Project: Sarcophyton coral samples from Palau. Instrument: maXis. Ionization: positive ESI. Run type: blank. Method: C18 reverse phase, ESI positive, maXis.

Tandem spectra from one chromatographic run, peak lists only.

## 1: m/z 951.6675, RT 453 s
97.960 11
283.003 13
588.558 10
951.666 999

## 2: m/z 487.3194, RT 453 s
158.937 19
311.273 19
485.105 31
485.335 45
487.321 999

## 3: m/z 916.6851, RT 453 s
104.075 343
184.050 169
368.041 64
510.390 469
511.392 139
548.540 77
549.537 62
572.350 178
898.666 100
916.684 999

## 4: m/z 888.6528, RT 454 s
104.074 415
184.050 279
368.045 98
482.363 323
510.388 350
511.392 113
520.505 141
521.503 100
587.543 120
888.647 999

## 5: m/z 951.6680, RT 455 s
226.932 12
339.178 10
390.025 9
452.847 8
562.821 9
951.665 999

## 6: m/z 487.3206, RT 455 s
157.098 34
158.938 14
216.902 24
378.829 14
466.795 29
484.313 14
485.103 25
487.320 999

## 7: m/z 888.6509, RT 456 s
104.075 435
184.052 204
482.353 240
502.496 115
510.392 334
511.395 112
518.489 73
520.505 121
870.638 70
888.645 999

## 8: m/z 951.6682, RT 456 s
100.914 12
158.941 12
226.935 34
951.669 999

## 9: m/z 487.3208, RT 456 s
128.927 33
158.937 25
169.949 19
246.886 19
280.879 23
484.812 21
485.108 47
487.320 999

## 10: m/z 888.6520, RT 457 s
104.076 152
184.051 358
226.935 85
482.356 402
510.396 311
520.511 194
562.332 79
587.544 93
871.657 96
888.651 999

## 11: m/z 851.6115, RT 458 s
85.069 6
99.082 8
158.938 7
226.931 7
262.903 5
309.267 10
474.849 7
667.613 19
851.612 999

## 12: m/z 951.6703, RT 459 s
616.831 47
951.666 999

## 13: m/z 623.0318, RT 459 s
331.941 122
393.963 155
413.969 124
415.968 116
455.983 165
475.989 213
477.985 346
540.003 912
558.015 309
623.031 999

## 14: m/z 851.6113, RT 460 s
667.600 10
851.611 999

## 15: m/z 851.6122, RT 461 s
313.192 6
331.202 7
667.605 12
851.611 999

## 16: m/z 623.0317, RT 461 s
331.943 92
393.964 158
413.969 115
455.983 139
475.989 189
477.983 275
540.004 841
541.004 98
558.015 275
623.031 999

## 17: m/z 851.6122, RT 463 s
667.606 12
668.608 6
851.613 999

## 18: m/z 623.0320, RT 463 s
393.962 159
413.969 118
415.966 110
455.981 147
475.990 150
477.986 302
540.004 879
541.006 87
558.015 296
623.032 999

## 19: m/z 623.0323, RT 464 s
393.961 166
413.971 94
415.965 87
455.981 157
475.990 142
477.984 271
540.005 772
541.004 101
558.015 250
623.031 999

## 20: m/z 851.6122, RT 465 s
262.905 6
301.195 7
378.900 8
514.866 7
667.608 28
668.607 17
741.523 7
849.605 9
851.613 999

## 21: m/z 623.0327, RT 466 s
331.944 102
393.962 208
415.966 111
455.983 168
475.990 168
477.985 316
540.004 859
541.006 87
558.016 399
623.032 999

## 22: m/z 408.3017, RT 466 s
93.990 94
136.044 162
150.062 219
164.078 307
178.095 394
192.114 190
206.131 363
221.157 119
250.161 999
251.163 121

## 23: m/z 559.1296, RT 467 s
149.017 6
223.059 7
250.160 7
266.987 6
557.346 5
559.129 999

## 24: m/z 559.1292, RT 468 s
64.937 6
158.942 9
158.960 7
226.862 7
226.932 6
227.033 7
256.257 7
283.034 6
284.995 9
559.130 999

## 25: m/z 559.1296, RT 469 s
128.924 36
158.939 19
164.898 21
200.936 22
226.937 35
559.128 999

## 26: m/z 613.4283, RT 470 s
612.421 50
613.429 999
613.905 57

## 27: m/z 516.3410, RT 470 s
128.915 18
244.833 16
365.007 20
451.249 20
513.515 17
516.342 999

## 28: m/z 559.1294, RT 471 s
184.865 38
195.077 31
216.903 30
226.933 34
330.827 31
559.128 999

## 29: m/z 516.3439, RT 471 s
132.960 14
157.098 19
262.906 18
268.037 14
360.185 13
481.115 14
495.820 33
500.488 14
513.337 14
516.343 999

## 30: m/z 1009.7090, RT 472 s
104.073 21
200.932 18
226.932 40
358.190 15
1009.709 999
